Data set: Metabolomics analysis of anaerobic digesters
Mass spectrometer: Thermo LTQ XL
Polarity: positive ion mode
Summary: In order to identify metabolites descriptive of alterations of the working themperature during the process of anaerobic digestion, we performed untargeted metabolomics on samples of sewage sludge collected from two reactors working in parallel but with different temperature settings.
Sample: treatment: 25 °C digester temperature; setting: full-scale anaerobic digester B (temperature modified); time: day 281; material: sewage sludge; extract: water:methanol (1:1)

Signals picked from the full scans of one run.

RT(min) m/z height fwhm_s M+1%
15.87 171.149 6.2e4 374 -
15.87 178.125 2.6e4 48 -
15.90 305.157 8.5e3 6 -
15.91 98.975 2.4e4 8 -
15.91 262.981 1.4e4 36 -
15.91 167.110 9.2e3 10 -
15.92 391.284 1.6e4 51 -
15.92 297.957 9.4e3 8 -
15.94 200.009 9.2e3 15 -
15.94 201.002 8.1e3 4 -
15.95 164.106 8.3e4 6 -
15.95 218.996 3.8e4 5 -
15.95 326.068 1.6e4 6 -
15.95 354.907 1.0e4 11 -
15.95 194.525 8.4e3 13 -
15.97 77.071 2.6e4 12 -
15.97 288.118 1.3e4 5 -
15.97 182.947 1.2e4 25 -
15.97 241.528 1.2e4 4 -
15.98 104.107 2.4e4 28 -
15.98 267.172 8.6e3 4 -
15.98 158.154 8.5e3 6 -
16.00 98.975 2.4e4 14 -
16.00 237.944 1.4e4 37 -
16.00 325.953 9.3e3 13 -
16.01 112.895 1.9e4 8 -
16.01 168.122 1.0e4 18 -
16.01 99.091 8.5e3 7 -
16.01 159.015 8.1e3 18 -
16.03 200.019 3.2e4 10 -
16.03 118.086 2.3e4 16 -
16.03 158.984 2.2e4 33 -
16.03 146.094 2.1e4 12 -
16.03 65.019 1.3e4 14 -
16.03 220.918 1.0e4 20 -
16.03 98.000 9.2e3 7 -
16.03 207.994 8.2e3 8 -
16.04 287.116 8.0e4 19 -
16.04 523.301 1.0e4 28 -
16.04 200.013 1.0e4 5 -
16.04 124.087 1.0e4 9 -
16.04 411.321 9.0e3 18 -
16.06 100.111 1.0e4 18 -
16.06 158.001 1.0e4 21 -
16.07 256.938 2.8e4 29 -
16.07 90.525 1.2e4 11 -
16.09 479.276 1.9e4 22 -
16.09 455.347 1.2e4 109 -
16.09 135.101 1.0e4 12 -
16.09 199.940 9.2e3 8 -
16.10 317.989 1.5e4 29 -
16.10 261.047 1.0e4 10 -
16.12 200.019 2.7e4 7 -
16.12 139.968 2.2e4 30 -
16.12 206.941 1.2e4 16 -
16.12 301.007 9.5e3 6 -
16.12 256.946 9.5e3 8 -
16.13 217.104 1.0e4 30 -
16.13 288.118 9.1e3 6 -
16.15 105.042 1.7e4 8 -
16.15 297.957 1.1e4 28 -
16.16 237.978 1.8e4 19 -
16.18 164.140 1.7e4 17 -
16.18 213.934 1.2e4 22 -
16.19 98.975 2.0e4 16 -
16.19 184.990 1.7e4 25 -
16.19 159.999 1.2e4 14 -
16.19 305.157 1.0e4 10 -
16.21 170.128 2.1e4 12 -
16.21 112.895 1.9e4 10 -
16.21 82.970 1.3e4 178 -
16.21 474.974 1.2e4 17 -
16.21 117.113 1.2e4 16 -
16.21 199.180 1.1e4 43 -
16.21 200.042 1.0e4 12 -
16.21 286.108 9.9e3 8 -
16.21 194.524 8.5e3 47 -
16.22 182.991 2.5e4 53 -
16.24 104.992 2.2e4 20 -
16.24 158.986 1.8e4 20 -
16.24 241.528 1.2e4 14 -
16.25 183.975 2.9e4 111 -
16.25 325.953 1.2e4 9 -
16.27 105.042 1.9e4 31 -
16.27 164.140 1.4e4 17 -
16.27 164.079 1.3e4 36 -
16.27 164.098 9.5e3 8 -
16.27 378.907 8.3e3 6 -
16.28 158.012 1.5e5 40 -
16.28 287.116 7.5e4 5 -
16.28 118.086 3.3e4 6 -
16.28 163.132 9.5e3 22 -
16.28 354.907 9.5e3 12 -
16.28 202.019 9.3e3 23 -
16.28 201.002 9.1e3 16 -
16.30 256.951 8.7e3 12 -
16.31 239.105 9.3e3 8 -
16.32 321.957 3.1e4 53 -
16.32 149.117 9.2e3 15 -
16.34 227.001 2.2e4 117 -
16.34 268.098 2.0e4 9 -
16.37 87.091 9.6e4 36 -
16.37 243.287 9.7e3 29 -
16.37 200.033 9.4e3 7 -
16.38 98.975 1.7e4 9 -
16.38 344.167 1.5e4 11 -
16.41 165.109 2.0e5 12 6
16.41 180.994 4.5e4 99 -
16.41 114.091 2.0e4 43 -
16.41 207.158 1.7e4 9 -
16.41 200.996 1.1e4 18 -
16.41 302.305 8.7e3 23 -
16.43 218.033 3.0e5 66 -
16.43 74.096 1.8e5 31 -
16.43 286.119 2.2e4 12 -
16.43 323.954 1.8e4 20 -
16.43 143.964 1.0e4 14 -
16.44 155.154 1.3e4 20 -
16.44 213.934 1.0e4 19 -
16.44 158.000 9.0e3 15 -
16.46 297.965 9.8e3 27 -
16.47 158.996 2.6e5 19 -
16.49 104.992 2.0e4 16 -
16.49 288.117 1.2e4 46 -
16.49 195.122 8.3e3 16 -
16.49 306.264 8.0e3 9 -
16.50 199.005 1.8e4 19 -
16.50 165.115 1.6e4 23 -
16.50 502.371 9.4e3 4 -
16.52 139.988 1.1e4 36 -
16.53 166.966 2.1e4 38 -
16.53 225.986 1.2e4 44 -
16.53 220.918 1.1e4 36 -
16.53 358.368 9.7e3 14 -
16.53 507.328 8.4e3 13 -
16.55 165.109 2.2e5 8 7
16.55 242.284 5.7e4 284 -
16.55 81.987 3.5e4 20 -
16.55 325.953 1.8e4 6 -
16.55 204.945 1.4e4 97 -
16.55 143.994 1.2e4 28 -
16.56 273.167 9.0e3 8 -
16.58 318.895 1.0e4 10 -
16.58 159.999 8.1e3 8 -
16.59 223.989 1.9e4 26 -
16.62 124.094 2.4e4 45 -
16.62 158.986 1.6e4 11 -
16.67 225.002 4.4e4 16 18
16.67 146.980 3.2e4 25 -
16.67 118.086 2.9e4 68 -
16.67 262.981 9.7e3 16 -
16.67 358.367 8.7e3 8 -
16.68 130.159 3.0e5 22 -
16.68 74.096 1.8e5 22 -
16.68 241.000 3.4e4 6 -
16.68 109.076 8.7e3 23 -
16.68 90.525 8.5e3 10 -
16.68 309.098 8.2e3 7 -
16.70 104.992 2.3e4 32 -
16.70 325.072 2.1e4 15 -
16.70 104.107 1.6e4 28 -
16.70 302.305 1.1e4 9 -
16.70 255.989 1.1e4 12 -
16.70 172.152 9.2e3 11 -
16.71 167.963 8.2e4 143 -
16.71 177.006 9.3e3 5 -
16.73 182.947 2.2e4 39 -
16.73 201.002 9.7e3 45 -
16.73 318.895 9.6e3 12 -
16.73 198.961 9.1e3 29 -
16.74 164.106 6.5e4 10 -
16.74 200.019 2.1e4 21 -
16.74 195.122 1.0e4 12 -
16.74 64.016 9.4e3 13 -
16.76 105.042 1.9e4 32 -
16.76 325.072 1.6e4 4 -
16.76 206.941 1.0e4 31 -
16.77 223.005 6.3e4 118 -
16.77 101.071 4.7e4 130 -
16.77 463.305 1.3e4 12 -
16.77 306.264 1.2e4 5 -
16.77 200.030 9.4e3 13 -
16.79 204.994 2.4e5 99 7
16.79 287.116 8.8e4 42 -
16.79 112.896 1.2e4 16 -
16.79 199.180 1.2e4 18 -
16.79 200.042 1.1e4 34 -
16.79 200.014 9.0e3 18 -
16.80 208.990 7.1e4 119 -
16.80 98.975 2.9e4 14 -
16.80 83.060 1.1e4 27 -
16.80 261.130 9.4e3 17 -
16.80 297.965 9.4e3 28 -
16.81 176.139 2.1e4 4 -
16.81 66.148 1.0e4 180 -
16.83 146.093 3.0e4 5 -
16.83 280.930 1.3e4 25 -
16.83 193.143 1.1e4 22 -
16.84 165.109 2.2e5 21 -
16.84 180.950 2.5e4 71 -
